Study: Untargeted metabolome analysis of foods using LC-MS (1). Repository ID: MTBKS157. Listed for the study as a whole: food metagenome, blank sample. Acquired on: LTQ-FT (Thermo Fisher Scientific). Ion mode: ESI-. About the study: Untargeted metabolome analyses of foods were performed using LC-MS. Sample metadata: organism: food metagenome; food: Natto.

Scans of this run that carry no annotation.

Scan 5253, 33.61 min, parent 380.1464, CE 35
mz         rel. int.
---------------------
350.1979   1.00
180.1049   0.06
362.3057   0.05
249.1536   0.02

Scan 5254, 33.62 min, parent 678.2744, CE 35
mz         rel. int.
---------------------
660.3499   1.00
561.2282   0.50
659.4772   0.13
463.2511   0.11
543.3328   0.07
661.4586   0.07
642.3212   0.04
643.3265   0.03
260.1364   0.02

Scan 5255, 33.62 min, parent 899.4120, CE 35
mz         rel. int.
---------------------
883.4489   1.00
882.4539   0.84
513.3656   0.56
512.4152   0.43
495.3795   0.30
856.4710   0.22
494.3186   0.18
865.4713   0.17
514.3652   0.16
866.4798   0.15
839.4179   0.15
884.4249   0.14
857.5353   0.12
593.3557   0.12

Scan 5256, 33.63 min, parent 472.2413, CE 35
mz         rel. int.
---------------------
454.3130   1.00

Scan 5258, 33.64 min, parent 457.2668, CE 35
mz         rel. int.
---------------------
328.3018   1.00
329.3820   0.18
413.3401   0.08
414.3440   0.03
146.0567   0.02

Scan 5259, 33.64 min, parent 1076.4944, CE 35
mz         rel. int.
---------------------
1058.4917  1.00
1014.3945  0.15
1040.3567  0.09
1032.4673  0.07
996.4232   0.07
653.2699   0.06
617.5111   0.03
697.3235   0.03

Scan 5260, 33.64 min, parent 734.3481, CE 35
mz         rel. int.
---------------------
717.4345   1.00
716.5369   0.32
604.3871   0.28
603.3162   0.14
506.3147   0.07
505.3864   0.06
586.3566   0.03
620.4052   0.02

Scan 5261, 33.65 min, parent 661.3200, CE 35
mz         rel. int.
---------------------
643.3586   1.00
642.4105   0.70
625.2957   0.05
644.2349   0.04
598.4205   0.03
599.4152   0.03

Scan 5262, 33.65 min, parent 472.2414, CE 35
mz         rel. int.
---------------------
454.2846   1.00
428.4362   0.02

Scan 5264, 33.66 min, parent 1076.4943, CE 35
mz         rel. int.
---------------------
1058.4929  1.00
1014.4510  0.22
1040.3477  0.10
996.4570   0.08
1032.5400  0.08
653.3610   0.06
697.2953   0.04
617.3264   0.02

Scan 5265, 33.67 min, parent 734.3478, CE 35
mz         rel. int.
---------------------
717.4764   1.00
716.3917   0.38
604.3867   0.24
603.3512   0.22
620.4219   0.06
506.3302   0.04
586.4066   0.04
505.3768   0.04
585.3363   0.03
699.5253   0.02

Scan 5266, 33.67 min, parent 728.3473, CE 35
mz         rel. int.
---------------------
666.3317   1.00
684.3351   0.69
710.3919   0.58
709.5547   0.17
520.3802   0.10
648.4478   0.08
484.2695   0.07
440.3174   0.04
692.4222   0.03
691.7680   0.02

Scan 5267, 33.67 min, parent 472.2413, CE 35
mz         rel. int.
---------------------
454.2903   1.00
428.3298   0.03

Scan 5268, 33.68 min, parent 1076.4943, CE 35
mz         rel. int.
---------------------
1059.5171  1.00
1058.4478  0.47
1015.4673  0.23
1033.5566  0.09
1032.6425  0.09
1014.4421  0.07
1041.5150  0.06
1040.5332  0.04
617.4700   0.03
653.4291   0.02
698.5719   0.02
997.3444   0.02

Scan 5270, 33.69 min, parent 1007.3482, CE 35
mz         rel. int.
---------------------
962.4324   1.00
989.4308   0.58
483.2468   0.52
963.4496   0.35
988.6849   0.29
918.5234   0.24
769.3207   0.18
787.2563   0.14
889.1902   0.14
847.4180   0.11
727.0521   0.11
919.3981   0.10
976.4626   0.10
829.3115   0.09

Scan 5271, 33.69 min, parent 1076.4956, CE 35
mz         rel. int.
---------------------
1058.5372  1.00
1014.4417  0.23
1032.6587  0.11
1040.4944  0.08
996.3796   0.07
653.4451   0.06
617.4387   0.04
697.3207   0.04
671.3688   0.03
970.4614   0.03
1045.9805  0.03
847.8160   0.02

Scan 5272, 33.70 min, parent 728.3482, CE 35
mz         rel. int.
---------------------
666.3488   1.00
684.2997   0.70
710.3762   0.52
709.6223   0.13
648.2884   0.08
520.4238   0.07
484.3503   0.07
440.3603   0.05
692.4066   0.03

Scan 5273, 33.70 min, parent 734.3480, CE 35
mz         rel. int.
---------------------
717.4531   1.00
716.5963   0.35
604.4315   0.21
603.3550   0.11
506.4442   0.06
586.3645   0.06
620.4215   0.05
718.4639   0.05
505.3115   0.04
585.2839   0.03
691.6772   0.03
699.3702   0.02

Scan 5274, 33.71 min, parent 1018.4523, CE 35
mz         rel. int.
---------------------
1000.3860  1.00
988.4556   0.62
970.5494   0.29
712.4580   0.15
974.5717   0.06
694.4210   0.05
982.4625   0.04
727.2191   0.04
745.3839   0.03
775.5388   0.03
730.3855   0.03
632.4148   0.03
956.4642   0.03
757.2469   0.03

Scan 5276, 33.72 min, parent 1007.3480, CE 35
mz         rel. int.
---------------------
962.5139   1.00
989.3973   0.59
483.2387   0.43
963.5271   0.33
988.7273   0.22
769.2900   0.15
918.4902   0.14
727.2446   0.12
787.3820   0.10
829.1069   0.10
932.4728   0.07
961.4915   0.06
847.1111   0.06
889.2704   0.06

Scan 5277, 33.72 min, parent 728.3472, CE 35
mz         rel. int.
---------------------
666.3448   1.00
684.3155   0.69
710.2258   0.63
520.3604   0.09
648.3802   0.08
484.3383   0.08
440.3461   0.05
697.3315   0.02
692.4724   0.02

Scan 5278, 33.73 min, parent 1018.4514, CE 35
mz         rel. int.
---------------------
1000.4177  1.00
988.5684   0.45
970.4818   0.24
712.4048   0.12
730.2541   0.06
694.4095   0.06
987.9626   0.04
982.5308   0.04
775.4075   0.04
974.6107   0.03
745.4114   0.02
632.4261   0.02

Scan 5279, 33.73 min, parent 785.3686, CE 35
mz         rel. int.
---------------------
767.3270   1.00
494.3153   0.71
512.3264   0.41
592.3337   0.29
383.3741   0.06
495.5131   0.05
741.5407   0.05
423.4262   0.03
723.3611   0.02
754.5087   0.02
610.5347   0.02

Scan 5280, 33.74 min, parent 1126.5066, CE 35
mz         rel. int.
---------------------
1108.4578  1.00
1107.4868  0.77
1090.4260  0.18
567.2248   0.14
795.2783   0.09
796.4243   0.08
584.3033   0.07
681.3081   0.07
1109.5112  0.04
813.4572   0.04
1091.5798  0.03
1089.5568  0.02
977.4358   0.02
976.3470   0.02

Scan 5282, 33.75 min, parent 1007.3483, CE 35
mz         rel. int.
---------------------
962.5363   1.00
989.3464   0.79
483.3123   0.63
963.5398   0.46
769.3243   0.27
918.4962   0.27
988.6685   0.22
961.8729   0.20
787.3153   0.19
727.2375   0.16
829.2216   0.14
889.2064   0.13
919.4805   0.12
337.1540   0.09

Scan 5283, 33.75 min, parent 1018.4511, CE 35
mz         rel. int.
---------------------
1000.4473  1.00
988.4636   0.52
970.4285   0.25
712.4315   0.11
694.4578   0.06
730.4540   0.04
982.5446   0.03
745.4978   0.03
775.3188   0.03
974.5361   0.02
757.3105   0.02
632.5674   0.02
469.2589   0.02

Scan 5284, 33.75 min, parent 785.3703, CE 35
mz         rel. int.
---------------------
767.4013   1.00
494.3677   0.74
512.3648   0.52
592.2809   0.35
766.6020   0.10
495.4225   0.09
383.2971   0.06
740.8094   0.03
741.6188   0.03
610.4533   0.03
754.5644   0.02
696.5018   0.02

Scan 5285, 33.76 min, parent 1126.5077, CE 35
mz         rel. int.
---------------------
1107.4509  1.00
1108.5579  0.62
1090.4465  0.20
795.3762   0.10
567.1552   0.09
1089.4260  0.05
1091.4958  0.05
796.4299   0.05
584.2463   0.04
681.5585   0.04
1109.5847  0.04
976.5071   0.03
813.3024   0.03
585.2881   0.02

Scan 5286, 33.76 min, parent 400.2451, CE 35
mz         rel. int.
---------------------
356.2587   1.00
299.2579   0.09
382.2846   0.02

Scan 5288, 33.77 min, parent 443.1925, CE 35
mz         rel. int.
---------------------
425.2920   1.00
325.2098   0.79
197.1127   0.64
237.1296   0.34
281.2741   0.32
227.1403   0.30
327.1035   0.19
219.2270   0.19
424.2625   0.17
326.2590   0.13
314.2537   0.12
199.2215   0.12
171.0147   0.12
399.3139   0.12
